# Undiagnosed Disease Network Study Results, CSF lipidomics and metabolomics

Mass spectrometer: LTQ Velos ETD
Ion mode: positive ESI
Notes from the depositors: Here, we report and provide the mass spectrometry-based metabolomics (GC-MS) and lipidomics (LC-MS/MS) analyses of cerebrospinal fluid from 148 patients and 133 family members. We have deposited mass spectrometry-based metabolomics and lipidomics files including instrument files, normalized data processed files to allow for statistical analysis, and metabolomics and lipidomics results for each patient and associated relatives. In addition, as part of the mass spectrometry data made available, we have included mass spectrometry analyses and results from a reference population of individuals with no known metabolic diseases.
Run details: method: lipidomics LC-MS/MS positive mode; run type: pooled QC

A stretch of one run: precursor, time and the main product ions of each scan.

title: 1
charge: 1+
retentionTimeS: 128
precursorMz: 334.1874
MZ: [97.1335, 99.0175, 101.1296, 111.1011, 113.1452, 115.1204, 149.0748, 155.1248, 157.0797, 167.0984, 169.1277, 171.1702, 257.0702, 271.0356, 299.2403, 302.1077, 310.6651, 311.3206, 316.1674, 317.1442, 325.3587, 326.3039]
rel: [813, 412, 990, 325, 771, 688, 600, 339, 478, 453, 814, 939, 410, 368, 673, 697, 792, 452, 2100, 3203, 10000, 446]

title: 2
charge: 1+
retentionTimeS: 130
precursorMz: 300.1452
MZ: [154.0647, 225.1014, 237.1273, 241.0281, 255.1408, 282.1953, 283.1272]
rel: [663, 486, 1461, 414, 622, 5676, 10000]

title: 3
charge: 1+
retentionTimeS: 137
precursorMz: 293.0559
MZ: [197.0435, 215.0392, 242.9696, 261.0007, 275.0150]
rel: [3843, 10000, 1276, 9824, 6084]

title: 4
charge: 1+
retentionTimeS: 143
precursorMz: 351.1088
MZ: [159.1127, 163.1381, 192.2194, 193.1935, 201.1453, 210.1269, 219.1801, 220.0588, 224.0511, 239.1764, 277.2808, 279.2101, 291.2050, 293.1917, 308.2445, 309.3065, 315.3058, 318.7756, 331.3470, 332.3696, 333.1130, 334.1188]
rel: [1443, 1151, 826, 978, 958, 6922, 893, 1377, 1181, 993, 1058, 2155, 2779, 8412, 3791, 1770, 823, 4248, 4616, 8131, 10000, 1057]

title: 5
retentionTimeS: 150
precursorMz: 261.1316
MZ: [165.0743, 183.1075, 229.0913]
rel: [388, 7852, 10000]

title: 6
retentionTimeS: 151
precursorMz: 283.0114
MZ: [89.0316, 133.0625, 177.0850, 195.0461, 221.0797, 239.1821, 265.1236]
rel: [5420, 8877, 10000, 1970, 1130, 1097, 1131]

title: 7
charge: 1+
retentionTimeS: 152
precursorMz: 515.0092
MZ: [104.9925, 186.9961, 268.9995]
rel: [3345, 10000, 4802]

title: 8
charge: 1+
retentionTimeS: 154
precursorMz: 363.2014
MZ: [163.1051, 193.0743, 215.0713, 281.0752, 285.0222, 293.2187, 303.0453, 304.0215, 327.2377, 331.1776, 345.3250]
rel: [417, 10000, 2437, 787, 334, 251, 254, 240, 757, 315, 773]

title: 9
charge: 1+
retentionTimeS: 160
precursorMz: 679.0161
MZ: [104.9924, 186.9961, 268.9996]
rel: [1162, 4871, 10000]

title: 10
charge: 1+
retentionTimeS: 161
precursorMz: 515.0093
MZ: [104.9924, 186.9959, 268.9993]
rel: [3259, 10000, 4761]

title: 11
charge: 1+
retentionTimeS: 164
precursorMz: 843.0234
MZ: [514.9665, 596.9630, 678.9633, 759.9803, 761.0120]
rel: [1560, 454, 10000, 273, 3511]

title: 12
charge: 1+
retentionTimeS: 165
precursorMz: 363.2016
MZ: [163.1519, 193.1360, 199.2404, 215.1355, 221.2380, 241.2632, 259.2057, 267.2905, 280.9872, 283.7868, 285.3550, 289.2408, 297.2621, 299.2743, 303.1339, 309.2242, 319.2946, 327.2789, 328.3003, 331.2130, 345.2747, 354.6792]
rel: [1316, 10000, 815, 2861, 543, 314, 280, 732, 1953, 300, 911, 393, 549, 429, 998, 1116, 286, 1960, 456, 481, 4717, 578]

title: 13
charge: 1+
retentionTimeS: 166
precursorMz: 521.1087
MZ: [268.9235, 350.9459, 439.0170, 460.3250, 461.0437, 503.2894, 504.2515]
rel: [231, 10000, 795, 369, 4368, 4507, 7559]

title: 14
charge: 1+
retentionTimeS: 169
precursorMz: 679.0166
MZ: [104.9924, 128.9539, 186.9961, 268.9996]
rel: [1095, 432, 4802, 10000]

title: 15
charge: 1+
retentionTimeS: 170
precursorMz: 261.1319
MZ: [103.0536, 105.0996, 112.0262, 121.9507, 125.1240, 132.1566, 133.1613, 145.1202, 147.1286, 165.0261, 183.0739, 187.0023, 201.1287, 203.1064, 215.1293, 217.0534, 219.1715, 225.2816, 229.0399, 243.2415, 244.2160, 261.1353]
rel: [148, 101, 151, 208, 158, 137, 101, 88, 117, 175, 828, 193, 248, 94, 233, 193, 185, 537, 1235, 958, 172, 10000]

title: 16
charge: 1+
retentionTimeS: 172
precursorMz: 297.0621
MZ: [123.0420, 164.0366, 181.0834, 209.0792, 209.1160, 215.0775, 221.1635, 222.1486, 297.0620]
rel: [54, 58, 57, 211, 70, 2294, 68, 59, 10000]

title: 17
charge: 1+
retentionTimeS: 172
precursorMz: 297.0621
MZ: [123.1376, 139.0036, 164.0874, 165.1658, 179.1143, 181.1139, 183.1086, 193.2128, 195.0460, 209.0676, 215.0531, 223.0671, 233.2308, 237.1167, 239.1242, 251.2307, 255.0152, 261.2249, 265.1058, 279.1572, 280.2131, 297.0583]
rel: [186, 156, 224, 169, 191, 245, 154, 254, 187, 1255, 5352, 233, 164, 405, 350, 282, 146, 300, 390, 1451, 238, 10000]

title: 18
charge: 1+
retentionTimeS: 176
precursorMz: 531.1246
MZ: [277.0156, 299.0069, 299.6855, 488.2861, 513.2254]
rel: [724, 10000, 261, 313, 205]

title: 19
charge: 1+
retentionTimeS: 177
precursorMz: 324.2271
MZ: [152.0794, 206.1016, 212.2065, 249.1727, 250.0153, 254.1372, 263.1357, 264.0974, 265.1767, 266.1752, 292.1947, 306.1736, 307.1440]
rel: [10000, 441, 352, 4014, 231, 598, 222, 244, 1707, 310, 284, 1597, 818]

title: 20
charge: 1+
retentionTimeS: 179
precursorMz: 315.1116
MZ: [187.2083, 255.1620, 256.1678, 257.1825, 269.2284, 279.1292, 283.1091, 297.1282, 298.2348]
rel: [453, 3706, 778, 260, 588, 279, 10000, 1985, 212]

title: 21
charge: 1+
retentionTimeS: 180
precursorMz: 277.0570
MZ: [72.9875, 88.0376, 121.1526, 125.0609, 150.0011, 151.1169, 175.0749, 199.1340, 202.1710, 203.1087, 217.2076, 218.2336, 219.1501, 221.2520, 231.2555, 235.1756, 241.1459, 245.0244, 249.2687, 258.2489, 259.1885, 260.1918]
rel: [622, 516, 444, 612, 1409, 520, 587, 701, 2569, 1049, 1939, 1293, 3241, 942, 1346, 1212, 717, 10000, 1187, 824, 7364, 1884]

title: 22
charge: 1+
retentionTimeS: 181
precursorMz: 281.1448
MZ: [148.1179, 204.1206, 205.1194, 206.1020, 220.0397, 221.1323, 248.1401, 249.1157, 263.1722]
rel: [270, 215, 1848, 1606, 996, 1895, 5146, 10000, 1080]

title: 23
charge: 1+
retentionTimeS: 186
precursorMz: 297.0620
MZ: [151.1083, 162.0804, 163.0736, 164.0157, 167.0320, 169.0450, 179.1178, 183.0497, 191.1137, 209.0873, 222.1170, 223.1441, 235.1849, 237.1518, 239.2210, 251.1115, 253.2257, 261.1754, 265.0964, 269.2100, 279.1830, 280.2480]
rel: [410, 475, 634, 5189, 392, 544, 392, 503, 437, 2680, 374, 475, 403, 1814, 879, 1763, 367, 1410, 1328, 384, 10000, 740]

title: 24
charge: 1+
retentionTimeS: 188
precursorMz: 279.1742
MZ: [146.0239, 149.0436, 152.1041, 174.1674, 204.9958, 261.1707]
rel: [10000, 497, 211, 3145, 2351, 856]

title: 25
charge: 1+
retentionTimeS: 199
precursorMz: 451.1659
MZ: [331.1783, 377.2659, 387.2005, 391.1525, 393.1925, 395.0705, 395.7489, 433.1414]
rel: [414, 223, 4592, 272, 219, 10000, 289, 4746]

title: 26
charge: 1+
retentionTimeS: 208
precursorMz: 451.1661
MZ: [331.1265, 377.1249, 387.2121, 395.1071, 433.1655]
rel: [406, 243, 5410, 10000, 4646]

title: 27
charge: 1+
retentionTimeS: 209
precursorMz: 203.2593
MZ: [63.0033, 132.9827, 143.0698, 144.1134, 147.1719, 157.0724, 161.1996, 175.1525]
rel: [10000, 206, 3687, 236, 460, 264, 793, 1065]

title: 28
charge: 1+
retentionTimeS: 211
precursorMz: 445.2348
MZ: [108.8538, 123.0428, 133.0868, 145.1048, 165.0928, 181.0838, 183.0631, 195.0994, 237.1473, 245.8803, 253.1423, 255.1207, 271.2063, 280.2260, 295.1869, 300.1487, 313.1635, 333.2649, 348.7369, 424.0152]
rel: [2593, 4298, 4175, 4596, 2933, 8416, 3370, 4735, 3221, 2990, 4039, 5414, 9702, 2509, 3023, 3491, 10000, 2900, 2468, 3134]

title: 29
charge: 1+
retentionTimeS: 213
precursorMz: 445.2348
MZ: [123.1232, 195.1098, 255.1602, 271.2372, 313.2976, 329.1797, 341.2112, 347.1428, 357.1262, 359.7557, 369.2861, 385.0051, 387.3068, 399.3319, 401.2559, 409.2099, 411.8488, 413.2211, 417.2734, 427.1971, 428.2767, 429.1082]
rel: [1014, 809, 936, 1098, 1647, 1107, 1043, 792, 1190, 824, 1090, 5097, 2338, 820, 1662, 1998, 780, 2192, 984, 9678, 10000, 7723]

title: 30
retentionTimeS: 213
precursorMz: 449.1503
MZ: [147.1172, 152.0711, 181.0626, 260.9934, 269.1309, 337.0252, 353.1889, 371.1977, 392.1069, 393.0869, 393.1366, 399.1517]
rel: [223, 1090, 257, 1506, 651, 3533, 424, 377, 452, 10000, 228, 279]

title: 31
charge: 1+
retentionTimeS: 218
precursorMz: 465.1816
MZ: [331.1115, 377.0869, 387.1525, 408.3435, 409.1168, 433.1292, 447.2863]
rel: [380, 268, 6426, 425, 5342, 10000, 214]

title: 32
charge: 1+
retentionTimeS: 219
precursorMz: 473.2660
MZ: [255.1671, 267.2703, 341.1949, 385.1490, 391.1705, 399.1635, 409.1597, 410.2970, 413.1946, 415.1637, 417.2460, 425.3335, 427.4016, 429.2565, 437.2209, 438.3523, 441.2578, 454.1091, 455.2760, 456.2590, 464.9291, 467.3385]
rel: [1385, 1024, 2409, 1447, 1375, 1460, 4210, 1580, 5200, 3516, 1115, 5354, 1358, 966, 1720, 1151, 1754, 1972, 9306, 3791, 1533, 10000]

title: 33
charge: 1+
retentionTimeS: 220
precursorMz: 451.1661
MZ: [331.1965, 377.0757, 387.2030, 395.0986, 395.7665, 432.5093, 433.1991]
rel: [339, 235, 5132, 10000, 318, 227, 4409]

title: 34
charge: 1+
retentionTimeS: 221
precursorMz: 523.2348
MZ: [104.1273, 278.7993, 331.1324, 369.0701, 372.3062, 387.1949, 407.7556, 433.1560, 465.1790]
rel: [4913, 5214, 9809, 4913, 7096, 9281, 5075, 10000, 9745]

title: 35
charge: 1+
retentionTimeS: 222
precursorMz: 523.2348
MZ: [211.1028, 293.2168, 323.1700, 350.9308, 363.1296, 372.4181, 383.3339, 393.1974, 419.3223, 423.3002, 435.2579, 437.9975, 441.0070, 449.0982, 461.2561, 463.1872, 465.1401, 479.0707, 487.3167, 505.2007, 506.1538, 514.3415]
rel: [268, 426, 359, 281, 263, 295, 251, 350, 358, 366, 752, 277, 368, 823, 300, 1868, 10000, 543, 407, 2986, 1516, 542]

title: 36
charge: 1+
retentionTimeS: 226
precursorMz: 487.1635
MZ: [399.3419, 405.2702, 427.1592, 429.1374, 430.1217, 431.1714, 439.8299, 443.2057, 468.4947, 469.3249, 470.2986, 481.9810, 487.1647]
rel: [60, 83, 122, 71, 87, 429, 84, 55, 109, 444, 117, 80, 10000]

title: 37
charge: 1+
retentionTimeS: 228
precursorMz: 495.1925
MZ: [369.1909, 439.1161]
rel: [1223, 10000]

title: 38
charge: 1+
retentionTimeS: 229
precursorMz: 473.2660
MZ: [195.2254, 267.1638, 269.1799, 283.2483, 329.1864, 341.1641, 385.2453, 409.1168, 410.2266, 413.0879, 414.2896, 415.2430, 417.1175, 425.4541, 428.8910, 431.1708, 437.2951, 441.4035, 454.4723, 455.2183, 456.2657, 467.3862]
rel: [631, 670, 592, 611, 638, 886, 1166, 3144, 746, 2793, 920, 1978, 1217, 4016, 1502, 593, 1344, 765, 1395, 4066, 1959, 10000]

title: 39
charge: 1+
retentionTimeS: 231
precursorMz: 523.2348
MZ: [279.2216, 382.1250, 403.0994, 409.2776, 445.3348, 447.3355, 451.3954, 463.1394, 465.1628, 467.2086, 491.4244, 492.8631, 505.2489, 506.1756, 517.9138]
rel: [201, 283, 256, 336, 455, 456, 232, 1388, 10000, 253, 435, 209, 1389, 1265, 315]

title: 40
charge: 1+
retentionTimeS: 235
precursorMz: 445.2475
MZ: [139.0998, 254.3152, 259.0525, 269.1675, 293.2004, 311.2698, 325.1939, 341.1297, 363.0152, 368.1725, 374.2513, 385.0464, 387.2114, 391.4004, 401.0974, 409.3115, 417.2700, 426.4802, 427.3698, 428.2686, 429.2092, 436.8817]
rel: [954, 831, 692, 706, 687, 1092, 717, 815, 747, 1357, 854, 4324, 1785, 850, 1027, 1684, 1081, 2570, 10000, 6301, 5661, 1308]

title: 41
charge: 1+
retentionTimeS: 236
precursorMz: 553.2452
MZ: [339.3987, 423.2004, 465.2613, 493.3297, 495.2083, 509.0148, 521.2721, 534.3657, 535.3992, 544.3279]
rel: [203, 363, 256, 697, 10000, 322, 293, 252, 975, 336]

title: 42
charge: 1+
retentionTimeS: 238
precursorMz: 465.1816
MZ: [331.1530, 377.1093, 387.2133, 408.2828, 409.1664, 433.1822]
rel: [385, 258, 6289, 370, 4580, 10000]

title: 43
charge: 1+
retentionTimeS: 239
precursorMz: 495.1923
MZ: [369.2205, 439.1380, 439.8685]
rel: [1266, 10000, 343]

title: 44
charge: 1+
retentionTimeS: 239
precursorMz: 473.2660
MZ: [211.2121, 255.1543, 267.1375, 283.2583, 285.1840, 325.2048, 327.2296, 341.2745, 343.1475, 353.2253, 360.2481, 409.1763, 410.2759, 413.1334, 415.2313, 425.4619, 427.4633, 437.3830, 441.3791, 455.2355, 456.2778, 467.3939]
rel: [364, 348, 548, 704, 406, 406, 380, 440, 399, 377, 400, 1751, 371, 773, 963, 3007, 778, 539, 444, 3082, 763, 10000]

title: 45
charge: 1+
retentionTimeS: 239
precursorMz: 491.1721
MZ: [260.9936, 337.0252, 393.0881, 418.0830, 449.1509]
rel: [869, 1837, 10000, 238, 5122]

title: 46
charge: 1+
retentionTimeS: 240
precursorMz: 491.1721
MZ: [393.0437, 435.0963, 449.1073, 449.7956, 473.3009, 474.2208]
rel: [1749, 2654, 10000, 220, 287, 253]

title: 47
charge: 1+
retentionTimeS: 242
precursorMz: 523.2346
MZ: [295.1949, 393.3056, 423.1497, 460.5196, 463.3484, 464.2156, 465.2104, 470.5700, 481.3987, 493.4363, 505.5804, 506.3459, 519.5005]
rel: [202, 381, 234, 229, 1754, 302, 10000, 260, 308, 204, 1506, 2849, 373]

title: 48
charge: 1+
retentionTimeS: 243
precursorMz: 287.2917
MZ: [104.1232, 128.0517, 147.0896, 269.1601, 287.2923]
rel: [422, 548, 4102, 142, 10000]

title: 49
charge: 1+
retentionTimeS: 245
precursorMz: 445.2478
MZ: [183.0920, 197.0847, 211.1245, 237.1772, 240.9213, 263.1758, 285.1008, 313.2457, 357.1591, 369.4323, 384.1665, 385.4500, 387.2782, 392.3040, 398.3350, 399.1790, 401.1140, 403.4538, 409.2975, 427.3243, 428.2594, 429.1456]
rel: [695, 404, 425, 679, 406, 427, 491, 612, 440, 440, 487, 1401, 872, 421, 505, 573, 1324, 420, 1746, 7339, 10000, 4841]

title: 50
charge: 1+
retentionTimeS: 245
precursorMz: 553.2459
MZ: [465.1632, 466.1666, 493.1840, 495.1514, 508.8257, 535.2209]
rel: [345, 268, 390, 10000, 209, 864]

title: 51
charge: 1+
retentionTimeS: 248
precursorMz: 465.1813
MZ: [331.1062, 377.1158, 387.1626, 408.1623, 409.1083, 433.1307]
rel: [391, 285, 6357, 327, 4307, 10000]

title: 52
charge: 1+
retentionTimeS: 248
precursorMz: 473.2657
MZ: [195.2176, 209.0504, 267.1128, 271.2821, 341.1641, 357.2825, 359.3374, 375.2245, 385.1270, 391.1661, 396.0887, 403.0890, 409.2796, 412.3912, 415.2714, 425.3959, 429.1272, 430.2403, 455.2285, 456.1137, 461.7158, 467.3611]
rel: [657, 883, 887, 1153, 909, 1339, 842, 716, 833, 783, 663, 652, 1144, 1087, 871, 5075, 953, 683, 4951, 2707, 1191, 10000]

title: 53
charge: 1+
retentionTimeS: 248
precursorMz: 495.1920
MZ: [195.0450, 369.2089, 439.1402, 439.8555]
rel: [204, 1241, 10000, 324]

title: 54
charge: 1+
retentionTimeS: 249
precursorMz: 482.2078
MZ: [422.2646, 425.1676, 426.1744, 464.3776, 465.1895]
rel: [212, 354, 261, 1158, 10000]

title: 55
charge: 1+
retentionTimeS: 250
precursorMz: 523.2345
MZ: [267.3221, 353.2612, 392.1479, 399.2304, 435.3019, 447.1835, 449.2935, 463.3084, 465.1478, 504.8300, 505.5397, 506.3593]
rel: [201, 215, 210, 208, 285, 331, 468, 700, 10000, 308, 329, 221]

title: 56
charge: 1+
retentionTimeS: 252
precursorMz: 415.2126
MZ: [91.0456, 119.0643, 127.0173, 133.0172, 247.1533, 271.1905, 277.0611, 279.1705, 295.0581, 397.2113, 398.1438]
rel: [314, 10000, 635, 485, 228, 230, 550, 225, 2188, 624, 224]

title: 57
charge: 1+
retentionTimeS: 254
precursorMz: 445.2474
MZ: [210.9472, 237.2838, 255.1094, 261.0888, 305.2455, 313.1954, 324.2943, 345.0899, 347.2853, 353.1572, 369.2619, 385.0376, 387.2138, 397.4667, 399.4758, 403.3228, 410.3430, 413.3373, 427.2482, 428.1029, 429.0538, 437.0324]
rel: [1725, 1156, 2313, 1142, 1102, 4046, 1024, 2003, 1078, 1006, 2152, 3473, 2540, 1190, 2294, 1164, 1226, 3583, 10000, 7144, 8572, 2810]

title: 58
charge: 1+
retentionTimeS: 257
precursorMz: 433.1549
MZ: [147.0313, 321.0285, 347.0678, 377.0519, 388.1802, 396.3004, 397.2801, 414.2865, 415.3063]
rel: [217, 1680, 386, 10000, 266, 428, 255, 365, 328]

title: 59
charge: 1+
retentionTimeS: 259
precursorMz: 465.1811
MZ: [331.1627, 377.1229, 387.2029, 408.2910, 409.1489, 433.1580, 433.7846]
rel: [364, 275, 6294, 470, 5107, 10000, 296]

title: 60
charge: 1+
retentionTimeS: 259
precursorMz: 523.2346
MZ: [463.1833, 465.1610, 465.7700, 505.1677, 523.2289]
rel: [789, 10000, 325, 338, 1476]
